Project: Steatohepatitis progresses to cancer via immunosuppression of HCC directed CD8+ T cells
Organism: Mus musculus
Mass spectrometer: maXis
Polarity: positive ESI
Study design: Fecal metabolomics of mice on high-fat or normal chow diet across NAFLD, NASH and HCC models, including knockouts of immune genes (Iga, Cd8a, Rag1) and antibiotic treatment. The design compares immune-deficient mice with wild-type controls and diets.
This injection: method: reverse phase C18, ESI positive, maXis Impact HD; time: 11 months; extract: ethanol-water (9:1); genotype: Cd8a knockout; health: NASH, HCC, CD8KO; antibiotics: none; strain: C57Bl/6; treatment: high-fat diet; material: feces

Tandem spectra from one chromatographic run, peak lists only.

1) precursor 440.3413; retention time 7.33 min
mz:440.337 ab:999 | mz:219.212 ab:139 | mz:85.029 ab:114 | mz:133.101 ab:74 | mz:144.106 ab:63 | mz:149.101 ab:63 | mz:135.118 ab:51 | mz:405.274 ab:50 | mz:187.146 ab:49 | mz:279.237 ab:46 | mz:123.118 ab:39 | mz:161.146 ab:39 | mz:420.321 ab:39 | mz:423.245 ab:39 | mz:424.333 ab:38 | mz:185.093 ab:37 | mz:403.315 ab:37 | mz:421.256 ab:37

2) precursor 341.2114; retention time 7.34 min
mz:341.214 ab:999 | mz:339.208 ab:224 | mz:323.200 ab:215 | mz:189.173 ab:193 | mz:305.699 ab:166 | mz:301.208 ab:161 | mz:149.135 ab:152 | mz:234.133 ab:152 | mz:301.254 ab:152 | mz:260.159 ab:148 | mz:221.152 ab:143 | mz:294.242 ab:139 | mz:275.243 ab:134 | mz:187.224 ab:130 | mz:233.088 ab:130 | mz:321.726 ab:130 | mz:310.143 ab:125 | mz:310.707 ab:125

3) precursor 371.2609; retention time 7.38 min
mz:371.260 ab:999 | mz:235.170 ab:188 | mz:175.149 ab:102 | mz:161.097 ab:61 | mz:161.132 ab:58 | mz:163.114 ab:54 | mz:135.118 ab:54 | mz:355.267 ab:51 | mz:369.216 ab:42 | mz:173.098 ab:38 | mz:275.183 ab:36 | mz:353.251 ab:36 | mz:199.152 ab:34 | mz:295.211 ab:34 | mz:190.167 ab:33 | mz:369.277 ab:33 | mz:149.101 ab:31 | mz:165.111 ab:30

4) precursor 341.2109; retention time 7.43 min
mz:300.290 ab:999 | mz:282.280 ab:944 | mz:341.213 ab:445 | mz:88.074 ab:266 | mz:264.271 ab:197 | mz:323.206 ab:191 | mz:270.283 ab:145 | mz:113.902 ab:139 | mz:175.119 ab:139 | mz:119.088 ab:109 | mz:339.284 ab:106 | mz:269.158 ab:97 | mz:91.053 ab:94 | mz:231.175 ab:94 | mz:339.244 ab:94 | mz:148.087 ab:91 | mz:223.162 ab:91 | mz:283.267 ab:91

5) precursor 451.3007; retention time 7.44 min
mz:179.050 ab:999 | mz:313.275 ab:440 | mz:451.302 ab:339 | mz:162.025 ab:280 | mz:137.134 ab:173 | mz:81.071 ab:166 | mz:76.021 ab:161 | mz:149.137 ab:158 | mz:95.086 ab:140 | mz:314.279 ab:105 | mz:116.014 ab:97 | mz:181.046 ab:95 | mz:135.116 ab:93 | mz:144.015 ab:90 | mz:180.052 ab:81 | mz:217.197 ab:67 | mz:163.149 ab:65 | mz:119.087 ab:63

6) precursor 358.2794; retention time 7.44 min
mz:358.277 ab:999 | mz:341.251 ab:984 | mz:97.102 ab:343 | mz:83.084 ab:296 | mz:342.251 ab:278 | mz:81.072 ab:213 | mz:147.118 ab:195 | mz:123.122 ab:180 | mz:177.063 ab:144 | mz:317.181 ab:133 | mz:340.295 ab:133 | mz:93.070 ab:130 | mz:163.152 ab:126 | mz:294.155 ab:126 | mz:340.698 ab:126 | mz:98.026 ab:119 | mz:137.094 ab:119 | mz:135.116 ab:115

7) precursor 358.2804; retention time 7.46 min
mz:341.253 ab:999 | mz:358.280 ab:500 | mz:342.256 ab:280 | mz:343.264 ab:128 | mz:341.199 ab:118 | mz:221.234 ab:116 | mz:321.246 ab:113 | mz:93.070 ab:92 | mz:130.072 ab:79 | mz:109.100 ab:75 | mz:123.117 ab:75 | mz:133.100 ab:75 | mz:247.202 ab:75 | mz:247.247 ab:73 | mz:339.897 ab:73 | mz:232.034 ab:68 | mz:339.271 ab:68 | mz:161.136 ab:66

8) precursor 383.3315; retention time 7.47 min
mz:383.334 ab:999 | mz:159.119 ab:540 | mz:367.226 ab:306 | mz:381.271 ab:301 | mz:365.253 ab:244 | mz:303.233 ab:234 | mz:381.309 ab:234 | mz:84.081 ab:229 | mz:363.253 ab:229 | mz:363.289 ab:225 | mz:157.102 ab:215 | mz:235.208 ab:210 | mz:161.139 ab:205 | mz:271.115 ab:205 | mz:166.096 ab:201 | mz:365.175 ab:201 | mz:147.112 ab:191 | mz:81.071 ab:182

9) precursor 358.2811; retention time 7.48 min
mz:341.253 ab:999 | mz:358.277 ab:627 | mz:121.106 ab:289 | mz:83.086 ab:228 | mz:339.267 ab:205 | mz:123.119 ab:198 | mz:145.106 ab:190 | mz:133.106 ab:160 | mz:135.119 ab:144 | mz:139.115 ab:144 | mz:129.091 ab:140 | mz:329.219 ab:140 | mz:106.050 ab:137 | mz:164.110 ab:129 | mz:219.133 ab:129 | mz:95.085 ab:125 | mz:148.991 ab:125 | mz:177.131 ab:125

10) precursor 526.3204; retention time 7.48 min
mz:339.290 ab:999 | mz:526.320 ab:979 | mz:218.050 ab:458 | mz:146.028 ab:427 | mz:236.060 ab:427 | mz:340.298 ab:381 | mz:95.085 ab:326 | mz:508.308 ab:312 | mz:524.373 ab:300 | mz:149.133 ab:275 | mz:233.060 ab:258 | mz:523.319 ab:249 | mz:524.296 ab:215 | mz:273.260 ab:209 | mz:121.101 ab:203 | mz:109.101 ab:200 | mz:205.129 ab:200 | mz:137.134 ab:198

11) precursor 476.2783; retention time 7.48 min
mz:474.365 ab:999 | mz:456.347 ab:581 | mz:476.272 ab:560 | mz:433.235 ab:519 | mz:149.098 ab:344 | mz:457.348 ab:185 | mz:474.289 ab:178 | mz:313.276 ab:163 | mz:434.236 ab:151 | mz:195.008 ab:146 | mz:415.218 ab:139 | mz:473.282 ab:129 | mz:458.353 ab:125 | mz:457.308 ab:120 | mz:473.358 ab:120 | mz:219.178 ab:93 | mz:135.120 ab:86 | mz:147.117 ab:82

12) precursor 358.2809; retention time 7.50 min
mz:341.256 ab:999 | mz:358.282 ab:265 | mz:356.248 ab:243 | mz:95.086 ab:211 | mz:221.149 ab:153 | mz:282.279 ab:137 | mz:356.314 ab:128 | mz:121.101 ab:121 | mz:225.191 ab:121 | mz:312.671 ab:121 | mz:252.130 ab:118 | mz:342.249 ab:115 | mz:123.117 ab:112 | mz:163.982 ab:112 | mz:167.088 ab:105 | mz:229.206 ab:102 | mz:172.049 ab:99 | mz:231.214 ab:99

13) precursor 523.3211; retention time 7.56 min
mz:523.320 ab:999 | mz:251.074 ab:630 | mz:81.070 ab:280 | mz:130.056 ab:155 | mz:95.087 ab:144 | mz:135.119 ab:142 | mz:521.325 ab:117 | mz:520.330 ab:116 | mz:339.288 ab:97 | mz:122.032 ab:91 | mz:252.072 ab:90 | mz:121.102 ab:84 | mz:233.065 ab:81 | mz:137.135 ab:67 | mz:489.359 ab:61 | mz:192.171 ab:58 | mz:234.046 ab:58 | mz:394.294 ab:58

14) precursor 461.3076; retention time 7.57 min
mz:461.306 ab:999 | mz:162.025 ab:968 | mz:149.098 ab:423 | mz:265.255 ab:368 | mz:459.306 ab:237 | mz:459.350 ab:219 | mz:116.019 ab:177 | mz:144.013 ab:165 | mz:130.051 ab:152 | mz:137.048 ab:152 | mz:247.249 ab:150 | mz:189.130 ab:148 | mz:298.252 ab:148 | mz:193.127 ab:131 | mz:147.116 ab:129 | mz:97.102 ab:125 | mz:426.316 ab:125 | mz:191.190 ab:123

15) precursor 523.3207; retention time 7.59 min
mz:523.320 ab:999 | mz:251.071 ab:804 | mz:122.029 ab:396 | mz:339.293 ab:309 | mz:184.076 ab:286 | mz:95.085 ab:240 | mz:81.070 ab:164 | mz:149.131 ab:164 | mz:520.331 ab:162 | mz:520.358 ab:135 | mz:489.367 ab:122 | mz:507.346 ab:120 | mz:508.309 ab:120 | mz:137.137 ab:110 | mz:177.087 ab:106 | mz:121.102 ab:102 | mz:218.062 ab:102 | mz:353.293 ab:102

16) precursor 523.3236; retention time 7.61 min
mz:184.075 ab:999 | mz:339.290 ab:630 | mz:523.322 ab:420 | mz:521.341 ab:225 | mz:340.302 ab:166 | mz:520.319 ab:164 | mz:251.069 ab:145 | mz:81.071 ab:117 | mz:505.359 ab:117 | mz:520.355 ab:112 | mz:252.071 ab:106 | mz:487.340 ab:106 | mz:520.263 ab:104 | mz:234.039 ab:98 | mz:122.029 ab:96 | mz:99.082 ab:93 | mz:504.341 ab:91 | mz:142.019 ab:90

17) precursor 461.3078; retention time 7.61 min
mz:461.305 ab:999 | mz:189.132 ab:417 | mz:162.025 ab:370 | mz:444.282 ab:329 | mz:265.254 ab:290 | mz:149.099 ab:276 | mz:459.359 ab:228 | mz:443.323 ab:161 | mz:111.117 ab:157 | mz:166.090 ab:147 | mz:459.309 ab:147 | mz:135.120 ab:140 | mz:147.085 ab:131 | mz:137.049 ab:117 | mz:404.259 ab:117 | mz:119.088 ab:113 | mz:175.147 ab:113 | mz:373.237 ab:108

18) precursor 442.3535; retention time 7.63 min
mz:442.354 ab:999 | mz:149.097 ab:125 | mz:440.339 ab:92 | mz:81.070 ab:75 | mz:239.238 ab:70 | mz:440.373 ab:67 | mz:425.340 ab:64 | mz:203.189 ab:60 | mz:426.309 ab:53 | mz:439.366 ab:53 | mz:137.133 ab:47 | mz:173.134 ab:47 | mz:221.144 ab:47 | mz:387.286 ab:46 | mz:150.103 ab:45 | mz:221.085 ab:43 | mz:109.103 ab:41 | mz:221.221 ab:41

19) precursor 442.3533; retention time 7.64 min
mz:442.355 ab:999 | mz:149.099 ab:158 | mz:440.333 ab:95 | mz:440.304 ab:75 | mz:239.240 ab:72 | mz:144.101 ab:65 | mz:131.088 ab:60 | mz:221.230 ab:55 | mz:284.187 ab:55 | mz:385.348 ab:55 | mz:130.055 ab:52 | mz:159.130 ab:52 | mz:165.089 ab:50 | mz:257.198 ab:50 | mz:85.027 ab:49 | mz:243.204 ab:47 | mz:440.236 ab:45 | mz:81.072 ab:43

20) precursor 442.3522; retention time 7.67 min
mz:442.354 ab:999 | mz:149.097 ab:396 | mz:440.368 ab:283 | mz:397.274 ab:231 | mz:440.324 ab:169 | mz:367.338 ab:137 | mz:239.240 ab:123 | mz:171.116 ab:114 | mz:135.122 ab:112 | mz:123.117 ab:110 | mz:348.020 ab:98 | mz:81.070 ab:87 | mz:139.075 ab:80 | mz:215.004 ab:78 | mz:153.129 ab:76 | mz:159.114 ab:75 | mz:83.085 ab:73 | mz:142.091 ab:71

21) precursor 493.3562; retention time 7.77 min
mz:457.334 ab:999 | mz:491.334 ab:904 | mz:339.289 ab:749 | mz:165.092 ab:545 | mz:202.053 ab:522 | mz:219.078 ab:515 | mz:447.247 ab:356 | mz:475.343 ab:344 | mz:490.326 ab:314 | mz:493.356 ab:295 | mz:177.092 ab:280 | mz:155.011 ab:250 | mz:429.335 ab:246 | mz:476.343 ab:238 | mz:490.371 ab:231 | mz:185.096 ab:227 | mz:409.309 ab:208 | mz:473.378 ab:197

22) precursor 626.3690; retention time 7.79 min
mz:626.369 ab:999 | mz:286.070 ab:565 | mz:534.322 ab:234 | mz:292.302 ab:224 | mz:293.306 ab:202 | mz:390.282 ab:102 | mz:165.097 ab:87 | mz:287.077 ab:79 | mz:542.329 ab:78 | mz:535.321 ab:73 | mz:623.382 ab:71 | mz:152.078 ab:63 | mz:162.113 ab:60 | mz:225.023 ab:58 | mz:623.351 ab:57 | mz:268.059 ab:54 | mz:109.106 ab:51 | mz:198.145 ab:51

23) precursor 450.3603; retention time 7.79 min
mz:450.358 ab:999 | mz:448.343 ab:321 | mz:435.321 ab:53 | mz:181.091 ab:49 | mz:431.325 ab:48 | mz:448.295 ab:47 | mz:410.692 ab:46 | mz:135.121 ab:44 | mz:125.097 ab:43 | mz:433.306 ab:42 | mz:447.267 ab:41 | mz:369.267 ab:40 | mz:85.029 ab:39 | mz:241.150 ab:39 | mz:177.095 ab:38 | mz:137.130 ab:37 | mz:361.741 ab:37 | mz:204.109 ab:36

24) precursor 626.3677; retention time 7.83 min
mz:626.361 ab:999 | mz:286.069 ab:439 | mz:292.302 ab:306 | mz:188.095 ab:249 | mz:184.069 ab:158 | mz:162.113 ab:153 | mz:542.328 ab:135 | mz:242.151 ab:128 | mz:295.233 ab:128 | mz:623.384 ab:121 | mz:207.007 ab:114 | mz:268.133 ab:114 | mz:391.283 ab:114 | mz:624.724 ab:114 | mz:308.303 ab:101 | mz:359.323 ab:101 | mz:390.277 ab:101 | mz:304.239 ab:98

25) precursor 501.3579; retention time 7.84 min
mz:501.355 ab:999 | mz:499.376 ab:130 | mz:131.088 ab:83 | mz:487.349 ab:57 | mz:313.277 ab:53 | mz:367.941 ab:48 | mz:83.089 ab:44 | mz:327.259 ab:43 | mz:499.287 ab:43 | mz:187.032 ab:42 | mz:356.235 ab:42 | mz:459.246 ab:42 | mz:155.203 ab:41 | mz:81.071 ab:40 | mz:319.231 ab:40 | mz:355.259 ab:40 | mz:498.390 ab:40 | mz:115.055 ab:38

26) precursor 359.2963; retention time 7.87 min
mz:359.293 ab:999 | mz:342.302 ab:334 | mz:195.139 ab:226 | mz:95.086 ab:224 | mz:83.087 ab:222 | mz:357.284 ab:192 | mz:301.156 ab:172 | mz:133.102 ab:153 | mz:257.226 ab:149 | mz:149.132 ab:145 | mz:282.281 ab:143 | mz:135.115 ab:126 | mz:109.105 ab:122 | mz:275.200 ab:117 | mz:241.195 ab:113 | mz:265.255 ab:113 | mz:314.314 ab:109 | mz:81.069 ab:106

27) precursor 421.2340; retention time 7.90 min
mz:421.235 ab:999 | mz:321.142 ab:160 | mz:401.304 ab:99 | mz:419.320 ab:93 | mz:419.278 ab:89 | mz:419.187 ab:84 | mz:399.311 ab:63 | mz:159.121 ab:58 | mz:187.148 ab:57 | mz:203.124 ab:51 | mz:171.119 ab:49 | mz:311.198 ab:47 | mz:402.337 ab:46 | mz:135.122 ab:45 | mz:146.987 ab:45 | mz:161.139 ab:45 | mz:116.109 ab:44 | mz:148.116 ab:44

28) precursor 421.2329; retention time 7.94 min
mz:421.235 ab:999 | mz:383.333 ab:738 | mz:419.185 ab:655 | mz:419.319 ab:564 | mz:402.349 ab:454 | mz:147.117 ab:443 | mz:401.345 ab:348 | mz:383.299 ab:337 | mz:86.095 ab:318 | mz:133.101 ab:265 | mz:109.103 ab:227 | mz:121.103 ab:216 | mz:367.201 ab:208 | mz:323.273 ab:201 | mz:287.238 ab:185 | mz:156.078 ab:182 | mz:148.132 ab:178 | mz:159.111 ab:178

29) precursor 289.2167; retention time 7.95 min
mz:289.215 ab:999 | mz:287.314 ab:270 | mz:86.109 ab:159 | mz:269.143 ab:151 | mz:247.170 ab:126 | mz:277.699 ab:123 | mz:284.254 ab:119 | mz:251.156 ab:115 | mz:269.253 ab:115 | mz:279.127 ab:101 | mz:285.173 ab:97 | mz:268.110 ab:94 | mz:76.077 ab:90 | mz:263.703 ab:87 | mz:174.981 ab:83 | mz:245.104 ab:83 | mz:281.167 ab:83 | mz:132.032 ab:79

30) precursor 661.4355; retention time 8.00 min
mz:229.157 ab:999 | mz:661.436 ab:251 | mz:230.157 ab:134 | mz:389.187 ab:69 | mz:659.460 ab:37 | mz:184.077 ab:36 | mz:523.475 ab:28 | mz:225.164 ab:28 | mz:171.116 ab:26 | mz:309.226 ab:26 | mz:307.167 ab:25 | mz:525.264 ab:25 | mz:244.077 ab:24 | mz:229.205 ab:23 | mz:187.117 ab:23 | mz:375.771 ab:22 | mz:187.145 ab:21 | mz:658.436 ab:21

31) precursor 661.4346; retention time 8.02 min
mz:229.157 ab:999 | mz:661.438 ab:437 | mz:230.158 ab:119 | mz:389.188 ab:75 | mz:523.473 ab:36 | mz:659.438 ab:35 | mz:468.307 ab:33 | mz:658.430 ab:32 | mz:390.195 ab:31 | mz:277.214 ab:30 | mz:289.156 ab:30 | mz:116.070 ab:29 | mz:231.162 ab:28 | mz:243.152 ab:28 | mz:183.152 ab:27 | mz:643.465 ab:26 | mz:569.279 ab:25 | mz:144.064 ab:24

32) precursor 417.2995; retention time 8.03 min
mz:197.083 ab:999 | mz:401.233 ab:401 | mz:399.327 ab:232 | mz:198.086 ab:174 | mz:400.337 ab:165 | mz:195.101 ab:145 | mz:237.115 ab:141 | mz:223.100 ab:140 | mz:134.028 ab:128 | mz:231.108 ab:122 | mz:95.088 ab:112 | mz:181.088 ab:110 | mz:299.161 ab:106 | mz:219.106 ab:105 | mz:187.155 ab:98 | mz:402.237 ab:97 | mz:161.134 ab:92 | mz:154.066 ab:86

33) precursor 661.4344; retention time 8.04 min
mz:229.157 ab:999 | mz:661.433 ab:277 | mz:230.160 ab:100 | mz:285.121 ab:52 | mz:527.339 ab:51 | mz:659.410 ab:49 | mz:523.488 ab:48 | mz:263.249 ab:46 | mz:659.379 ab:43 | mz:658.434 ab:40 | mz:389.195 ab:39 | mz:81.069 ab:34 | mz:496.266 ab:32 | mz:390.189 ab:31 | mz:561.406 ab:31 | mz:440.216 ab:30 | mz:382.324 ab:28 | mz:548.421 ab:27

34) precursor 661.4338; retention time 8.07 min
mz:229.155 ab:999 | mz:661.440 ab:538 | mz:230.158 ab:189 | mz:658.427 ab:117 | mz:180.103 ab:96 | mz:530.341 ab:94 | mz:389.185 ab:84 | mz:470.796 ab:78 | mz:359.285 ab:70 | mz:224.108 ab:68 | mz:360.306 ab:61 | mz:263.245 ab:59 | mz:658.340 ab:57 | mz:659.408 ab:57 | mz:215.142 ab:53 | mz:277.228 ab:53 | mz:128.075 ab:52 | mz:76.024 ab:49

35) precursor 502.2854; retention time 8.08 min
mz:451.273 ab:999 | mz:479.271 ab:415 | mz:433.261 ab:378 | mz:415.251 ab:266 | mz:327.293 ab:223 | mz:452.275 ab:172 | mz:416.259 ab:115 | mz:480.267 ab:112 | mz:500.311 ab:103 | mz:499.316 ab:88 | mz:328.302 ab:84 | mz:397.240 ab:82 | mz:500.348 ab:81 | mz:125.033 ab:76 | mz:124.041 ab:72 | mz:499.380 ab:70 | mz:457.275 ab:67 | mz:500.408 ab:66

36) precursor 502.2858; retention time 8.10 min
mz:451.275 ab:999 | mz:479.270 ab:524 | mz:433.265 ab:522 | mz:327.293 ab:434 | mz:452.277 ab:251 | mz:415.252 ab:250 | mz:499.340 ab:198 | mz:328.291 ab:190 | mz:434.265 ab:144 | mz:480.268 ab:132 | mz:500.409 ab:118 | mz:397.241 ab:112 | mz:416.256 ab:86 | mz:500.346 ab:75 | mz:124.040 ab:68 | mz:461.256 ab:65 | mz:481.294 ab:49 | mz:398.214 ab:48

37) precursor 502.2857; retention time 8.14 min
mz:451.276 ab:999 | mz:479.273 ab:564 | mz:499.345 ab:498 | mz:327.296 ab:458 | mz:433.264 ab:429 | mz:500.389 ab:212 | mz:500.349 ab:189 | mz:434.266 ab:182 | mz:415.252 ab:176 | mz:452.281 ab:174 | mz:397.240 ab:173 | mz:328.295 ab:118 | mz:483.313 ab:104 | mz:481.306 ab:102 | mz:221.154 ab:101 | mz:407.270 ab:92 | mz:416.251 ab:80 | mz:480.291 ab:79

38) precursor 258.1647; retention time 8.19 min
mz:195.105 ab:999 | mz:256.306 ab:972 | mz:228.138 ab:945 | mz:213.115 ab:891 | mz:166.983 ab:810 | mz:191.105 ab:783 | mz:202.113 ab:783 | mz:249.143 ab:756 | mz:175.030 ab:729 | mz:207.054 ab:729 | mz:211.139 ab:729 | mz:247.141 ab:702 | mz:212.993 ab:675 | mz:240.081 ab:648 | mz:113.135 ab:621 | mz:110.095 ab:540 | mz:98.976 ab:513 | mz:246.136 ab:513

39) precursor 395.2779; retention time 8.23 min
mz:395.280 ab:999 | mz:393.350 ab:184 | mz:155.016 ab:60 | mz:283.216 ab:51 | mz:393.273 ab:51 | mz:161.104 ab:45 | mz:123.118 ab:42 | mz:243.168 ab:36 | mz:252.174 ab:36 | mz:147.117 ab:35 | mz:225.148 ab:35 | mz:201.169 ab:34 | mz:128.025 ab:33 | mz:143.098 ab:33 | mz:230.164 ab:33 | mz:381.752 ab:32 | mz:359.293 ab:31 | mz:119.058 ab:30

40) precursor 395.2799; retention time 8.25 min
mz:395.278 ab:999 | mz:161.134 ab:126 | mz:393.248 ab:101 | mz:393.310 ab:86 | mz:376.176 ab:72 | mz:393.354 ab:70 | mz:177.165 ab:64 | mz:120.969 ab:60 | mz:245.194 ab:50 | mz:237.207 ab:49 | mz:377.300 ab:49 | mz:318.260 ab:48 | mz:322.347 ab:48 | mz:309.177 ab:46 | mz:193.140 ab:45 | mz:107.086 ab:44 | mz:362.226 ab:42 | mz:359.297 ab:41

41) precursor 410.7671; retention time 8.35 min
mz:343.197 ab:999 | mz:410.767 ab:615 | mz:149.098 ab:525 | mz:361.211 ab:437 | mz:123.117 ab:288 | mz:109.101 ab:223 | mz:344.198 ab:212 | mz:408.300 ab:206 | mz:95.086 ab:200 | mz:216.980 ab:172 | mz:107.085 ab:152 | mz:136.045 ab:150 | mz:362.206 ab:150 | mz:86.097 ab:138 | mz:85.029 ab:133 | mz:195.144 ab:133 | mz:314.082 ab:133 | mz:149.137 ab:124

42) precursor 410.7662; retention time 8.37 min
mz:343.195 ab:999 | mz:149.097 ab:596 | mz:410.765 ab:422 | mz:344.200 ab:348 | mz:362.208 ab:274 | mz:85.029 ab:251 | mz:361.207 ab:239 | mz:357.284 ab:213 | mz:81.070 ab:210 | mz:145.109 ab:206 | mz:95.088 ab:200 | mz:173.126 ab:171 | mz:135.118 ab:168 | mz:401.274 ab:155 | mz:309.699 ab:145 | mz:164.024 ab:142 | mz:180.959 ab:142 | mz:279.240 ab:135

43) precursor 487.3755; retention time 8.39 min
mz:487.379 ab:999 | mz:470.329 ab:363 | mz:485.328 ab:231 | mz:471.338 ab:114 | mz:484.327 ab:88 | mz:473.370 ab:72 | mz:452.320 ab:59 | mz:293.178 ab:56 | mz:220.154 ab:53 | mz:472.303 ab:53 | mz:484.268 ab:51 | mz:109.102 ab:50 | mz:408.324 ab:50 | mz:119.088 ab:49 | mz:343.192 ab:46 | mz:436.898 ab:46 | mz:337.258 ab:45 | mz:453.298 ab:45

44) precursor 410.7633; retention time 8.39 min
mz:343.195 ab:999 | mz:410.764 ab:911 | mz:149.098 ab:473 | mz:361.211 ab:380 | mz:344.202 ab:361 | mz:331.222 ab:164 | mz:109.103 ab:142 | mz:112.983 ab:126 | mz:184.044 ab:115 | mz:217.127 ab:110 | mz:357.277 ab:107 | mz:362.205 ab:107 | mz:148.037 ab:101 | mz:385.236 ab:101 | mz:404.100 ab:101 | mz:95.090 ab:99 | mz:393.295 ab:99 | mz:293.248 ab:90

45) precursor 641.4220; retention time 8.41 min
mz:623.412 ab:999 | mz:624.418 ab:375 | mz:145.065 ab:152 | mz:641.424 ab:123 | mz:639.410 ab:115 | mz:137.064 ab:110 | mz:623.338 ab:100 | mz:309.102 ab:87 | mz:162.027 ab:75 | mz:217.131 ab:61 | mz:446.372 ab:61 | mz:85.105 ab:60 | mz:445.345 ab:60 | mz:125.064 ab:59 | mz:520.382 ab:59 | mz:625.412 ab:59 | mz:503.359 ab:56 | mz:83.083 ab:55

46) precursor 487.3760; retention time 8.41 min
mz:487.376 ab:999 | mz:485.323 ab:260 | mz:485.353 ab:233 | mz:470.328 ab:165 | mz:471.327 ab:84 | mz:452.321 ab:70 | mz:313.270 ab:62 | mz:355.271 ab:61 | mz:205.162 ab:59 | mz:469.321 ab:58 | mz:119.091 ab:56 | mz:467.362 ab:53 | mz:181.054 ab:50 | mz:472.347 ab:49 | mz:134.071 ab:47 | mz:177.166 ab:47 | mz:251.208 ab:47 | mz:157.102 ab:44

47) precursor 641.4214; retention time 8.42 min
mz:623.409 ab:999 | mz:624.411 ab:410 | mz:641.421 ab:188 | mz:145.064 ab:157 | mz:639.436 ab:114 | mz:445.368 ab:106 | mz:309.095 ab:101 | mz:625.391 ab:95 | mz:179.049 ab:93 | mz:179.073 ab:89 | mz:143.091 ab:79 | mz:638.438 ab:72 | mz:174.063 ab:64 | mz:433.348 ab:61 | mz:125.059 ab:52 | mz:127.050 ab:52 | mz:328.080 ab:52 | mz:427.368 ab:50

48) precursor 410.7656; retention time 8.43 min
mz:343.194 ab:999 | mz:410.767 ab:800 | mz:361.205 ab:569 | mz:344.202 ab:247 | mz:373.272 ab:180 | mz:374.276 ab:167 | mz:85.029 ab:161 | mz:121.078 ab:157 | mz:147.122 ab:154 | mz:409.227 ab:148 | mz:149.045 ab:135 | mz:322.211 ab:132 | mz:279.233 ab:129 | mz:362.203 ab:129 | mz:214.177 ab:122 | mz:392.291 ab:122 | mz:408.378 ab:122 | mz:212.184 ab:116

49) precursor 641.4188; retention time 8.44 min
mz:623.406 ab:999 | mz:624.412 ab:551 | mz:641.419 ab:456 | mz:357.234 ab:412 | mz:639.495 ab:292 | mz:145.062 ab:201 | mz:339.221 ab:198 | mz:340.224 ab:152 | mz:375.251 ab:139 | mz:625.403 ab:112 | mz:345.243 ab:101 | mz:137.059 ab:97 | mz:639.390 ab:93 | mz:638.391 ab:90 | mz:203.051 ab:80 | mz:191.111 ab:79 | mz:344.283 ab:73 | mz:217.122 ab:72

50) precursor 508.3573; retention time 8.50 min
mz:142.028 ab:999 | mz:367.342 ab:439 | mz:505.346 ab:197 | mz:508.364 ab:169 | mz:161.134 ab:146 | mz:135.117 ab:140 | mz:506.345 ab:139 | mz:145.103 ab:120 | mz:215.181 ab:119 | mz:119.091 ab:114 | mz:161.085 ab:89 | mz:175.149 ab:89 | mz:505.308 ab:89 | mz:227.181 ab:88 | mz:147.119 ab:86 | mz:213.166 ab:75 | mz:271.245 ab:75 | mz:491.360 ab:74

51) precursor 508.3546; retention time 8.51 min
mz:142.028 ab:999 | mz:367.335 ab:395 | mz:506.349 ab:312 | mz:505.354 ab:201 | mz:149.135 ab:172 | mz:508.352 ab:168 | mz:233.096 ab:137 | mz:338.317 ab:111 | mz:143.028 ab:108 | mz:491.364 ab:108 | mz:161.134 ab:104 | mz:211.102 ab:94 | mz:368.333 ab:94 | mz:131.066 ab:90 | mz:133.102 ab:90 | mz:505.308 ab:87 | mz:121.102 ab:85 | mz:124.022 ab:82

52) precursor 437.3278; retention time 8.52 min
mz:419.317 ab:999 | mz:435.310 ab:699 | mz:283.268 ab:666 | mz:401.304 ab:646 | mz:417.305 ab:639 | mz:403.319 ab:599 | mz:421.351 ab:546 | mz:175.150 ab:486 | mz:435.272 ab:479 | mz:123.116 ab:453 | mz:159.118 ab:426 | mz:419.356 ab:346 | mz:383.300 ab:340 | mz:189.168 ab:326 | mz:319.240 ab:313 | mz:339.284 ab:313 | mz:149.099 ab:306 | mz:381.305 ab:306

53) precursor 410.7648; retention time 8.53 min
mz:343.196 ab:999 | mz:410.760 ab:450 | mz:361.200 ab:383 | mz:344.204 ab:222 | mz:408.365 ab:214 | mz:409.258 ab:208 | mz:283.272 ab:158 | mz:391.280 ab:150 | mz:189.119 ab:133 | mz:111.079 ab:130 | mz:359.299 ab:130 | mz:183.126 ab:105 | mz:259.246 ab:103 | mz:166.068 ab:97 | mz:361.162 ab:94 | mz:100.066 ab:92 | mz:181.022 ab:92 | mz:391.316 ab:92

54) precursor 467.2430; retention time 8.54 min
mz:467.241 ab:999 | mz:149.097 ab:600 | mz:283.176 ab:292 | mz:465.368 ab:247 | mz:465.299 ab:202 | mz:447.352 ab:186 | mz:411.369 ab:170 | mz:428.323 ab:127 | mz:464.367 ab:125 | mz:307.190 ab:118 | mz:448.346 ab:108 | mz:150.097 ab:98 | mz:429.357 ab:94 | mz:422.758 ab:90 | mz:252.117 ab:88 | mz:339.299 ab:88 | mz:393.222 ab:88 | mz:464.312 ab:88

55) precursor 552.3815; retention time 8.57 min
mz:411.362 ab:999 | mz:142.027 ab:396 | mz:412.371 ab:268 | mz:549.375 ab:126 | mz:550.368 ab:62 | mz:132.104 ab:60 | mz:314.279 ab:56 | mz:478.330 ab:54 | mz:313.277 ab:52 | mz:423.776 ab:45 | mz:128.109 ab:40 | mz:550.457 ab:38 | mz:532.376 ab:38 | mz:83.089 ab:35 | mz:177.111 ab:35 | mz:410.759 ab:35 | mz:447.356 ab:32 | mz:81.070 ab:30

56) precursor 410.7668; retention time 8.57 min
mz:343.197 ab:999 | mz:410.766 ab:766 | mz:361.202 ab:493 | mz:344.202 ab:273 | mz:362.196 ab:164 | mz:201.046 ab:159 | mz:163.019 ab:154 | mz:346.287 ab:154 | mz:149.099 ab:122 | mz:143.917 ab:117 | mz:313.198 ab:117 | mz:409.231 ab:117 | mz:197.065 ab:111 | mz:339.227 ab:101 | mz:158.043 ab:98 | mz:119.954 ab:95 | mz:125.000 ab:93 | mz:392.297 ab:93

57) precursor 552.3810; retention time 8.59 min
mz:411.366 ab:999 | mz:142.028 ab:734 | mz:132.101 ab:225 | mz:412.365 ab:212 | mz:184.075 ab:137 | mz:549.381 ab:136 | mz:478.329 ab:100 | mz:133.102 ab:90 | mz:313.276 ab:85 | mz:550.394 ab:82 | mz:550.341 ab:80 | mz:217.164 ab:78 | mz:549.334 ab:66 | mz:277.222 ab:59 | mz:533.383 ab:59 | mz:315.273 ab:55 | mz:383.254 ab:55 | mz:549.299 ab:55

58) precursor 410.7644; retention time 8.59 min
mz:343.197 ab:999 | mz:410.767 ab:764 | mz:361.208 ab:580 | mz:344.202 ab:311 | mz:184.077 ab:178 | mz:163.016 ab:150 | mz:408.298 ab:125 | mz:355.264 ab:110 | mz:391.284 ab:104 | mz:408.373 ab:91 | mz:145.052 ab:89 | mz:344.311 ab:83 | mz:345.204 ab:83 | mz:409.205 ab:83 | mz:86.097 ab:80 | mz:300.144 ab:80 | mz:153.090 ab:76 | mz:269.120 ab:74

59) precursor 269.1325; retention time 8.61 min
mz:239.119 ab:999 | mz:269.132 ab:315 | mz:228.122 ab:159 | mz:251.119 ab:133 | mz:209.111 ab:105 | mz:202.104 ab:92 | mz:218.113 ab:91 | mz:195.893 ab:63 | mz:217.128 ab:61 | mz:240.120 ab:56 | mz:201.101 ab:45 | mz:229.126 ab:45 | mz:216.120 ab:43 | mz:221.156 ab:39 | mz:234.109 ab:38 | mz:95.088 ab:36 | mz:119.066 ab:36 | mz:246.122 ab:35

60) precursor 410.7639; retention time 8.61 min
mz:343.195 ab:999 | mz:361.208 ab:674 | mz:410.770 ab:369 | mz:344.199 ab:311 | mz:294.251 ab:155 | mz:408.374 ab:135 | mz:362.209 ab:132 | mz:177.168 ab:130 | mz:233.100 ab:118 | mz:125.004 ab:104 | mz:309.123 ab:104 | mz:230.130 ab:98 | mz:381.003 ab:98 | mz:168.125 ab:95 | mz:189.167 ab:95 | mz:371.265 ab:95 | mz:377.310 ab:95 | mz:111.052 ab:92
